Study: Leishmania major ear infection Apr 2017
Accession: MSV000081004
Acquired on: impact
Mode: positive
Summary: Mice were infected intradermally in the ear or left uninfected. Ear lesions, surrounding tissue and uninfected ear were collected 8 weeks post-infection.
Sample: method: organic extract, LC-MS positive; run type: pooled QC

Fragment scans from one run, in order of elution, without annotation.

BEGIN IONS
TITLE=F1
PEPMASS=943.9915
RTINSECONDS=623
943.9865 100
855.5297 8
849.5586 9
835.6727 8
806.0482 8
802.0760 4
783.5972 8
771.2849 8
769.6257 6
766.6166 5
763.5782 12
742.1040 7
732.6602 13
730.6434 5
713.5485 7
696.9971 12
692.5863 5
682.7142 12
679.6875 7
667.0145 7
621.7094 4
619.7177 7
618.7102 9
517.7373 8
END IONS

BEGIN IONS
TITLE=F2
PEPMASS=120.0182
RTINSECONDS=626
115.0141 11
103.0599 5
102.9738 6
97.0027 100
80.9892 6
78.9912 14
END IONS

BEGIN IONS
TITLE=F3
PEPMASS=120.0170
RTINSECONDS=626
115.0147 17
105.0758 10
103.0618 8
98.9989 5
97.0306 8
97.0036 100
90.9509 16
89.0004 5
86.0105 8
84.9633 5
79.9905 7
78.9938 33
END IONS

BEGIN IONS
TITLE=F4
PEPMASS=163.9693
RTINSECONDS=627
156.9523 8
152.9514 5
142.9897 100
142.1007 4
141.9784 9
140.0343 13
139.8297 5
138.9875 7
136.9598 11
134.9861 15
133.9851 13
124.0910 9
120.0839 10
120.0018 11
118.9711 8
117.9350 4
116.9726 11
116.0103 8
102.9761 4
98.9894 11
95.9597 6
95.0547 12
84.9671 46
80.9553 11
80.0582 11
END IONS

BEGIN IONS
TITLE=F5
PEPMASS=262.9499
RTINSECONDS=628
256.9659 15
252.9627 17
245.8932 10
244.9388 34
238.9242 10
236.9666 16
235.9517 10
234.9568 100
234.1651 15
231.9397 12
220.9516 17
216.9480 15
198.9422 13
190.9691 11
188.9792 22
188.9234 22
185.9594 10
183.0166 10
172.8654 9
171.1988 10
169.9357 16
161.0439 10
154.9416 13
152.9597 10
143.9865 10
102.9776 17
98.9422 14
84.9703 9
END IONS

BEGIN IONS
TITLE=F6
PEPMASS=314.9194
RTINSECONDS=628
312.9313 48
294.9193 100
291.8972 27
286.9208 12
279.8946 11
277.9002 11
276.9072 11
273.8863 28
269.9070 11
265.9313 10
264.9130 38
263.9096 76
261.9047 10
259.9176 16
248.9165 13
245.9010 20
245.8699 11
238.9148 12
210.9231 24
200.9545 10
182.9359 10
180.9545 12
176.9890 11
174.9046 15
170.9763 13
98.9825 9
84.9689 33
79.0046 10
END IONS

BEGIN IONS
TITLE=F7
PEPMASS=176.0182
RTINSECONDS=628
170.9754 34
167.0245 36
158.9739 57
158.0105 24
156.9733 95
153.9966 38
153.0182 33
140.9692 34
139.0096 40
138.9702 47
134.9450 25
133.9873 43
131.0655 26
125.0073 92
120.9870 69
116.9362 59
116.0415 44
114.9764 34
107.0020 76
100.9870 42
98.9910 29
97.0143 83
95.0922 30
95.0157 35
90.9554 100
86.0109 38
84.9685 80
79.0057 92
END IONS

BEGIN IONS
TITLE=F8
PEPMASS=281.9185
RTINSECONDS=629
277.9151 18
269.9181 12
264.9165 15
263.9071 100
263.8281 11
261.9152 10
251.9026 12
245.8969 19
242.0609 12
239.9278 15
234.9517 23
230.9085 10
229.9641 15
227.8899 18
224.9347 13
223.8871 14
218.9381 11
215.8928 11
205.9101 10
204.9532 14
203.9415 40
197.9113 14
188.9359 12
186.9325 12
184.9867 12
169.0377 10
108.9633 14
100.9509 11
END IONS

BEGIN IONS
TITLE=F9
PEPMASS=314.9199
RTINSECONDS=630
312.9273 43
294.9243 39
291.9034 25
284.9066 16
282.9283 13
276.9236 13
273.8927 41
270.9226 13
264.9091 22
263.9168 64
261.8731 28
258.9009 17
253.2681 13
251.9262 14
246.9019 34
244.9030 14
238.9150 14
230.9002 23
211.1514 14
210.9275 26
209.9244 13
192.9186 23
190.9851 13
174.9168 16
171.0596 14
156.8953 50
139.0815 13
84.9673 100
END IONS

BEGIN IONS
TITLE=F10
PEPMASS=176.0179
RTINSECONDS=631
172.9981 35
168.9851 23
156.9689 49
152.9566 55
146.9976 20
140.9643 46
138.9625 37
137.9699 27
137.0054 27
135.9986 23
135.9753 46
135.0065 19
131.9785 19
130.0121 19
125.0088 65
120.9887 25
116.9889 27
115.0538 41
106.9977 46
97.9775 33
97.0139 100
96.9917 24
95.0170 41
92.9619 27
90.9578 31
89.0030 19
84.9673 81
78.9994 21
END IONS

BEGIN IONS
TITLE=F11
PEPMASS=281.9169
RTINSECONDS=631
279.8983 11
270.1014 12
268.9854 11
268.8946 15
263.9124 100
260.9209 12
257.0652 9
253.9061 14
245.9097 19
244.9036 12
239.9456 13
238.9176 12
233.9326 9
230.9329 11
228.9615 9
227.8897 19
226.9560 14
225.0645 9
221.1204 12
213.9339 13
204.9469 9
203.9209 10
200.9034 15
177.1760 12
149.9354 11
131.9789 16
95.0915 11
92.9553 10
END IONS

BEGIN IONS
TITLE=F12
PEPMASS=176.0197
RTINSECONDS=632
172.9659 40
158.9766 82
158.0036 24
157.9715 26
156.9699 92
152.9587 55
143.9989 24
140.9599 22
138.9622 55
131.9792 21
130.0215 24
128.9553 21
126.9716 31
125.0109 80
120.0364 27
116.0643 26
107.9576 33
106.9993 79
106.9823 22
105.0764 30
99.0108 22
97.9752 21
96.9954 36
95.0189 34
90.9560 60
86.9751 42
84.9647 81
79.0047 100
END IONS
